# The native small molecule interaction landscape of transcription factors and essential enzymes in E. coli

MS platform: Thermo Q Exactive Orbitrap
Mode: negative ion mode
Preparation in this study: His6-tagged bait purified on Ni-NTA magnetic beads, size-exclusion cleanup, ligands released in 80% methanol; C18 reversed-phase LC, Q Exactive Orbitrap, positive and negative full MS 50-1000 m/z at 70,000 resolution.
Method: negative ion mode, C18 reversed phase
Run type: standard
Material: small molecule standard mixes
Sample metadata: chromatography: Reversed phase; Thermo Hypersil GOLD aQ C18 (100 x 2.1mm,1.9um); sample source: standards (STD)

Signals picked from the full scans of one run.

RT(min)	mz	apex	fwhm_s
2.87	277.922	8.8e3	20
2.87	372.888	7.0e3	8
2.87	442.841	7.0e3	4
2.89	259.119	7.2e4	18
2.89	173.081	5.1e4	13
2.89	327.087	3.4e4	8
2.89	269.025	1.6e4	27
2.89	174.055	1.3e4	9
2.89	181.837	1.1e4	46
2.89	181.050	1.1e4	39
2.89	153.018	9.1e3	33
2.89	284.857	8.9e3	16
2.89	472.853	8.7e3	9
2.91	345.134	2.7e4	8
2.91	291.087	2.5e4	8
2.91	303.040	1.8e4	10
2.91	210.040	1.3e4	11
2.91	486.793	1.2e4	46
2.93	516.826	4.2e4	59
2.93	369.301	1.0e4	31
2.93	259.905	8.1e3	20
2.93	227.165	7.9e3	16
2.93	496.807	7.3e3	15
2.95	324.863	4.8e4	82
2.95	351.990	2.9e4	13
2.95	287.093	2.3e4	20
2.95	484.854	1.9e4	80
2.95	307.119	1.8e4	11
2.95	313.129	1.5e4	76
2.95	361.129	1.5e4	4
2.95	326.864	1.4e4	62
2.95	204.966	1.2e4	47
2.95	371.189	1.2e4	11
2.95	286.922	1.2e4	24
2.95	344.906	9.4e3	7
2.95	200.989	9.3e3	20
2.95	542.805	8.1e3	7
2.97	177.040	5.6e4	4
2.97	497.334	5.6e4	5
2.97	487.305	5.1e4	5
2.97	250.920	4.9e4	69
2.97	248.924	3.6e4	70
2.97	214.909	2.0e4	68
2.97	339.103	1.9e4	7
2.97	330.839	1.7e4	58
2.97	349.187	1.5e4	41
2.97	282.972	1.5e4	27
2.97	246.887	1.4e4	57
2.97	323.114	1.2e4	20
2.97	362.906	1.2e4	22
2.97	287.045	1.2e4	36
2.97	297.098	1.2e4	15
2.97	327.067	1.2e4	19
2.97	489.303	1.1e4	4
2.97	294.910	1.1e4	9
2.97	216.906	1.1e4	48
2.97	329.124	9.8e3	36
2.97	325.129	9.3e3	21
2.97	163.987	8.8e3	10
2.97	268.957	7.3e3	7
2.98	255.055	5.6e4	8
2.98	271.065	4.8e4	86
2.98	240.910	4.6e4	97
2.98	240.932	4.0e4	124
2.98	166.935	3.3e4	23
2.98	431.018	2.6e4	7
2.98	291.032	2.2e4	8
2.98	209.961	2.2e4	120
2.98	239.091	2.1e4	20
2.98	176.951	1.5e4	80
2.98	188.971	1.4e4	66
2.98	222.924	1.2e4	51
2.98	434.220	1.1e4	8
2.98	269.103	1.1e4	24
2.98	355.898	9.7e3	26
2.98	336.921	9.0e3	12
2.98	174.894	8.1e3	20
2.98	356.162	8.0e3	9
3.00	343.157	2.3e4	14
3.00	168.029	1.9e4	9
3.00	310.887	1.6e4	58
3.00	270.883	1.5e4	58
3.00	210.904	1.1e4	48
3.00	387.114	9.4e3	18
3.00	211.000	9.0e3	26
3.00	264.935	8.6e3	35
3.02	253.144	4.0e4	13
3.02	183.065	3.9e4	7
3.02	313.024	3.7e4	5
3.02	155.865	2.7e4	112
3.02	211.097	2.7e4	39
3.02	377.161	2.7e4	10
3.02	426.909	2.0e4	31
3.02	200.129	1.6e4	5
3.02	248.080	1.5e4	24
3.02	339.145	1.3e4	41
3.02	241.071	1.2e4	19
3.02	190.851	1.1e4	53
3.02	502.860	9.3e3	12
3.02	289.166	8.8e3	20
3.04	256.910	6.7e4	122
3.04	261.134	5.8e4	5
3.04	227.071	3.3e4	5
3.04	292.913	3.2e4	94
3.04	356.892	2.1e4	81
3.04	238.900	1.8e4	82
3.04	234.981	1.7e4	32
3.04	376.840	1.5e4	49
3.04	200.880	1.5e4	58
3.04	568.806	1.5e4	56
3.04	538.808	1.4e4	41
3.04	406.893	1.2e4	49
3.04	424.867	1.2e4	52
3.04	410.932	1.0e4	19
3.04	318.164	1.0e4	10
3.04	243.087	9.7e3	20
3.04	355.140	9.5e3	7
3.04	178.932	9.2e3	33
3.06	438.849	7.8e4	60
3.06	385.060	3.7e4	4
3.06	327.144	2.5e4	84
3.06	357.138	1.4e4	33
3.06	369.156	1.4e4	44
3.06	424.844	1.3e4	49
3.06	209.118	8.1e3	7
3.08	240.124	3.8e4	8
3.08	308.907	2.9e4	120
3.08	289.091	1.7e4	16
3.08	522.830	9.0e3	12
3.09	386.868	5.0e4	88
3.09	167.051	2.9e4	17
3.09	197.045	2.8e4	5
3.09	470.820	1.8e4	61
3.09	375.166	1.6e4	51
3.09	481.229	1.6e4	16
3.09	240.891	1.4e4	57
3.09	311.925	1.3e4	67
3.09	303.145	1.2e4	57
3.09	347.113	1.1e4	5
3.09	348.883	1.0e4	13
3.09	402.917	8.1e3	22
3.11	325.148	7.7e4	10
3.11	273.077	5.3e4	5
3.11	343.140	2.4e4	43
3.11	336.999	1.7e4	22
3.11	357.174	1.6e4	12
3.11	300.895	1.2e4	64
3.11	228.871	1.1e4	36
3.11	526.829	1.1e4	51
3.11	323.150	1.1e4	11
3.11	321.192	1.0e4	7
3.11	271.835	1.0e4	42
3.11	202.970	1.0e4	11
3.11	395.192	8.6e3	14
3.11	294.910	8.4e3	11
3.13	178.948	5.0e4	235
3.13	316.877	2.5e4	101
3.13	366.850	1.5e4	36
3.13	257.006	1.4e4	25
3.13	313.097	1.3e4	59
3.13	235.137	1.1e4	5
3.13	252.979	9.8e3	15
3.13	166.835	8.5e3	9
3.15	258.906	7.9e4	100
3.15	283.098	6.5e4	7
3.15	308.891	4.9e4	92
3.15	327.087	4.1e4	8
3.15	422.871	3.9e4	60
3.15	375.145	2.2e4	7
3.15	440.844	1.7e4	58
3.15	180.965	1.5e4	68
3.15	232.924	1.3e4	52
3.15	209.082	1.2e4	7
3.15	255.008	1.2e4	36
3.15	392.851	1.2e4	40
3.15	411.348	1.1e4	20
3.17	361.150	1.4e4	34
3.17	278.908	1.3e4	67
3.17	191.071	1.2e4	14
3.17	390.860	1.1e4	53
3.17	197.027	1.1e4	55
3.17	300.153	9.2e3	11
3.17	239.165	8.1e3	9
3.18	167.049	3.0e4	29
3.18	340.130	2.3e4	7
3.18	339.919	2.2e4	100
3.18	283.119	2.0e4	58
3.18	168.997	1.8e4	29
3.18	154.897	1.7e4	79
3.18	178.017	1.1e4	28
3.18	261.171	8.6e3	8
3.20	226.934	4.6e4	121
3.20	262.937	4.5e4	121
3.20	266.890	3.4e4	110
3.20	287.150	2.1e4	84
3.20	387.115	1.1e4	10
3.20	460.883	8.7e3	8
3.22	195.066	4.9e4	7
3.22	268.886	4.3e4	99
3.22	163.039	3.1e4	6
3.22	325.024	2.1e4	4
3.22	428.820	1.9e4	56
3.22	552.828	1.5e4	58
3.22	299.113	1.3e4	76
3.22	252.908	1.2e4	57
3.22	298.862	1.1e4	38
3.22	506.798	9.6e3	27
3.22	156.895	9.6e3	32
3.24	255.055	4.4e4	7
3.24	267.124	2.1e4	46
3.24	291.032	1.9e4	6
3.24	476.860	1.8e4	28
3.24	379.198	1.2e4	22
3.24	438.878	9.9e3	30
3.24	285.207	9.1e3	8
3.24	153.018	8.8e3	14
3.26	369.174	1.5e4	52
3.26	453.235	1.3e4	39
3.26	263.092	1.2e4	11
3.26	330.164	1.0e4	15
3.28	399.076	3.5e4	4
3.28	453.141	1.6e4	8
3.28	453.395	1.1e4	15
3.28	391.234	1.0e4	6
3.28	303.106	9.6e3	6
3.28	259.013	9.0e3	41
3.29	270.114	4.4e4	9
3.29	205.086	1.0e4	11
3.29	412.854	1.0e4	22
3.29	375.239	1.0e4	7
3.31	408.977	4.4e4	6
3.31	268.990	4.0e4	6
3.31	217.048	3.0e4	6
3.31	263.041	2.8e4	6
3.31	251.024	2.6e4	6
3.31	217.087	2.5e4	6
3.31	150.063	2.5e4	6
3.31	265.039	2.3e4	6
3.31	371.154	1.8e4	18
3.31	307.027	1.6e4	7
3.31	355.098	1.2e4	6
3.33	252.137	3.3e4	4
3.33	291.087	2.8e4	10
3.33	193.086	2.7e4	13
3.33	253.051	2.1e4	4
3.33	253.030	2.0e4	6
3.33	219.102	1.7e4	11
3.33	255.085	1.5e4	7
3.33	239.165	1.5e4	9
3.35	265.003	2.3e4	13
3.35	315.088	2.3e4	4
3.35	231.123	2.0e4	39
3.35	539.271	1.4e4	21
3.35	283.065	9.6e3	14
3.37	227.071	5.4e4	6
3.37	249.153	5.4e4	12
3.37	541.245	5.2e4	6
3.37	281.122	4.3e4	11
3.37	209.118	4.1e4	7
3.37	245.139	3.4e4	24
3.37	341.160	2.4e4	88
3.37	447.014	1.4e4	5
3.37	212.137	1.1e4	11
3.37	301.078	1.1e4	7
3.37	371.189	1.0e4	9
3.37	385.043	9.6e3	4
3.37	231.087	9.0e3	7
3.39	317.103	2.8e4	8
3.39	406.905	1.1e4	18
3.39	207.066	1.0e4	10
3.39	277.868	9.3e3	17
3.40	185.874	1.3e4	65
3.42	283.098	5.5e4	7
3.42	239.108	2.8e4	4
3.42	373.573	1.9e4	52
3.42	361.130	1.3e4	7
3.44	331.119	7.7e4	8
3.44	346.997	6.8e4	6
3.44	279.039	5.7e4	6
3.44	348.993	5.3e4	6
3.44	295.017	4.6e4	6
3.44	364.963	4.5e4	6
3.44	408.997	4.2e4	4
3.44	237.002	3.9e4	4
3.44	255.103	1.8e4	4
3.44	186.942	1.1e4	44
3.46	313.022	7.6e4	6
3.46	231.055	7.0e4	6
3.46	359.015	4.9e4	6
3.46	424.975	4.1e4	6
3.46	249.027	3.6e4	4
3.46	297.171	3.0e4	19
3.46	351.040	2.5e4	12
3.46	492.963	2.4e4	4
3.46	215.023	2.4e4	4
3.46	177.091	2.2e4	14
3.46	261.007	2.1e4	4
3.46	347.114	1.6e4	19
3.46	228.132	1.3e4	13
3.46	151.075	1.3e4	17
3.48	203.128	2.8e4	9
3.48	325.072	1.9e4	4
3.48	289.070	1.4e4	7
3.50	353.179	3.5e4	14
3.50	237.113	1.8e4	30
3.50	317.123	1.3e4	15
3.52	208.061	6.9e4	4
3.52	257.082	3.6e4	4
3.52	269.103	2.8e4	9
3.52	255.066	1.3e4	4
3.53	271.155	5.8e4	13
3.53	373.072	4.7e4	64
3.53	231.160	2.0e4	23
3.55	447.223	4.6e4	40
3.57	344.867	3.4e4	100
3.57	327.108	3.3e4	6
3.57	303.124	2.9e4	7
3.57	197.154	2.9e4	8
3.57	421.186	2.9e4	4
3.57	476.860	2.8e4	16
3.57	397.187	2.7e4	33
3.57	267.046	2.4e4	4
3.57	282.907	2.2e4	77
3.57	246.881	2.1e4	59
3.57	441.213	1.9e4	26
3.57	357.155	1.8e4	63
3.57	502.860	1.6e4	47
3.57	427.938	1.5e4	7
3.57	272.921	1.5e4	12
3.57	216.997	1.5e4	48
3.59	373.017	5.8e4	4
3.59	236.107	4.1e4	4
3.59	210.958	3.3e4	121
3.59	179.841	2.7e4	110
3.59	443.228	2.6e4	61
3.59	236.991	2.2e4	8
3.59	251.128	2.0e4	32
3.59	366.849	1.8e4	15
3.59	353.161	1.8e4	49
3.59	223.848	1.7e4	62
3.59	221.851	1.7e4	62
3.59	511.275	1.6e4	12
3.59	277.868	1.5e4	15
3.59	269.212	1.4e4	7
3.59	306.918	1.3e4	13
3.59	597.312	1.3e4	5
3.59	357.135	1.2e4	12
3.60	322.093	4.2e4	4
3.60	370.890	3.9e4	110
3.60	290.934	3.5e4	59
3.60	176.959	3.2e4	123
3.60	296.882	2.6e4	119
3.60	465.234	2.3e4	70
3.60	427.197	2.2e4	27
3.60	477.234	2.1e4	41
3.60	328.129	2.1e4	6
3.60	229.881	2.1e4	91
3.60	361.187	2.1e4	48
3.60	158.011	2.0e4	8
3.60	207.102	1.9e4	13
3.60	323.150	1.9e4	25
3.60	475.218	1.9e4	19
3.60	452.865	1.8e4	21
3.60	454.856	1.8e4	39
3.60	231.879	1.6e4	61
3.60	432.232	1.6e4	10
3.60	467.249	1.6e4	10
3.60	428.820	1.6e4	14
3.60	310.887	1.5e4	13
3.60	230.882	1.5e4	89
3.60	248.936	1.5e4	49
3.60	297.243	1.4e4	39
3.60	330.839	1.3e4	15
3.60	232.924	1.1e4	24
3.62	376.878	7.4e4	97
3.62	372.145	5.8e4	3
3.62	499.937	3.5e4	12
3.62	287.129	2.9e4	5
3.62	521.260	2.5e4	62
3.62	500.848	1.9e4	62
3.62	469.905	1.8e4	6
3.62	289.937	1.8e4	79
3.62	178.017	1.7e4	30
3.62	358.195	1.6e4	15
3.62	157.050	1.5e4	61
3.62	413.182	1.5e4	47
3.62	406.906	1.4e4	14
3.62	322.941	1.3e4	13
3.64	212.074	4.6e4	6
3.64	506.836	3.4e4	94
3.64	340.916	2.7e4	120
3.64	437.967	2.4e4	12
3.64	419.192	2.4e4	86
3.64	415.197	2.0e4	62
3.64	303.181	1.8e4	32
3.64	471.223	1.5e4	16
3.64	336.920	1.5e4	11
3.66	197.060	4.9e4	6
3.66	331.071	3.3e4	5
3.66	265.087	2.7e4	4
